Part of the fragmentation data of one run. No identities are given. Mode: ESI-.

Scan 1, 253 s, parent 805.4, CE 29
650.3 3
651.5 3
682.4 6
728.5 6
729.4 12
730.5 5
772.4 35
773.4 100
774.5 46

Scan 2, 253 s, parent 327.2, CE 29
171.0 100
172.0 7
201.1 18
211.1 17
221.1 7
229.2 34
239.1 11
291.2 35
292.3 7
309.2 31

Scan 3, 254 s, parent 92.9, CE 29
73.0 1
92.7 100

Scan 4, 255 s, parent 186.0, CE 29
91.9 25
92.8 33
123.9 34
124.9 34
141.0 23
147.0 39
147.9 40
165.9 41
167.0 100
167.9 53

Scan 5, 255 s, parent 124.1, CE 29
59.9 8
61.6 77
79.1 11
79.7 41
90.8 10
91.9 5
96.9 5
103.8 7
104.8 15
123.8 100

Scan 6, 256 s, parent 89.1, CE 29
87.9 10
88.7 100

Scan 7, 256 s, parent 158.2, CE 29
157.1 15
158.1 100

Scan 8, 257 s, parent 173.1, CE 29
110.8 3
127.0 100
127.9 9
153.9 13
155.0 6
173.1 83

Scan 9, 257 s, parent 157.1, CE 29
59.0 1
87.0 1
111.8 1
113.0 1
116.9 1
127.1 1
128.1 1
129.0 1
138.9 1
157.3 100

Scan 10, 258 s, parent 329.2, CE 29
144.8 5
183.0 38
184.0 4
195.0 8
213.2 3
293.2 13
311.2 100
312.3 19

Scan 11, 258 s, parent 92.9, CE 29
91.7 8
92.8 100

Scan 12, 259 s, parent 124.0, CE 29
59.9 8
60.9 4
61.7 93
78.8 13
79.7 63
90.8 9
92.0 6
96.9 8
104.8 9
123.8 100

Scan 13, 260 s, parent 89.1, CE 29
58.9 1
88.8 100

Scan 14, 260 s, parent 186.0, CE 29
91.8 16
122.9 18
123.9 22
125.0 32
140.9 23
146.9 28
147.9 39
166.0 35
167.0 100
168.0 33

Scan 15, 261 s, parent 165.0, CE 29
73.7 29
92.8 29
100.7 25
120.6 40
132.8 51
134.0 33
136.9 98
146.8 56
148.8 100
165.0 41

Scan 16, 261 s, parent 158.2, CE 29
157.0 19
158.0 100

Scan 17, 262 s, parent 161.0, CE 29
72.8 15
88.8 17
96.8 16
100.9 21
114.9 12
116.7 100
130.9 57
132.9 37
142.8 16
161.0 29

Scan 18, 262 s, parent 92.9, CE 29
91.7 7
92.7 100

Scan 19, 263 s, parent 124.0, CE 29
59.6 13
61.6 82
79.4 69
90.9 10
96.7 5
104.9 11
105.6 4
109.0 4
123.8 100

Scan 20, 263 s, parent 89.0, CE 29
58.9 1
75.9 1
88.8 100

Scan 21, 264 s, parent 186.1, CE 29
91.8 30
92.8 20
124.0 34
125.0 58
140.9 37
146.9 50
148.1 50
165.8 34
166.9 100
168.0 54

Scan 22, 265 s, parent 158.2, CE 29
113.0 1
158.0 100

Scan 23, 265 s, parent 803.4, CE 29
771.4 100
772.4 11

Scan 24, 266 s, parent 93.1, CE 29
91.8 4
92.9 100

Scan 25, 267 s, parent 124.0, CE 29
59.7 6
61.7 78
79.0 6
79.6 49
90.8 8
91.7 2
92.9 3
96.9 8
104.9 9
123.9 100

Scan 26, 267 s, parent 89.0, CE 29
58.9 1
88.8 100

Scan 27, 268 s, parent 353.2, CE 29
124.8 91
137.0 14
150.9 9
153.0 7
194.9 93
239.0 8
291.2 11
309.2 100
310.3 8
335.3 8

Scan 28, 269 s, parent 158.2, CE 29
113.0 1
158.1 100

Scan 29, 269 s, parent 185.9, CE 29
91.8 25
92.9 29
123.9 40
124.8 41
140.9 40
147.0 48
147.9 38
166.0 64
166.9 100
168.0 67

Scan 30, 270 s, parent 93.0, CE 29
91.8 7
92.8 100

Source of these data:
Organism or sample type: Nicotiana tabacum
Preparation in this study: Lyophilized leaf (6 mg) extracted in methanol with recovery standards on a MicroLab STAR system; split for LC and GC. LC-MS on Thermo LTQ in positive and negative ion modes.
This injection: material: leaf; method: LC-MS negative ion mode, Thermo LTQ; strain: White Burley
Dataset: M-CMV infected Nicotiana tabacum
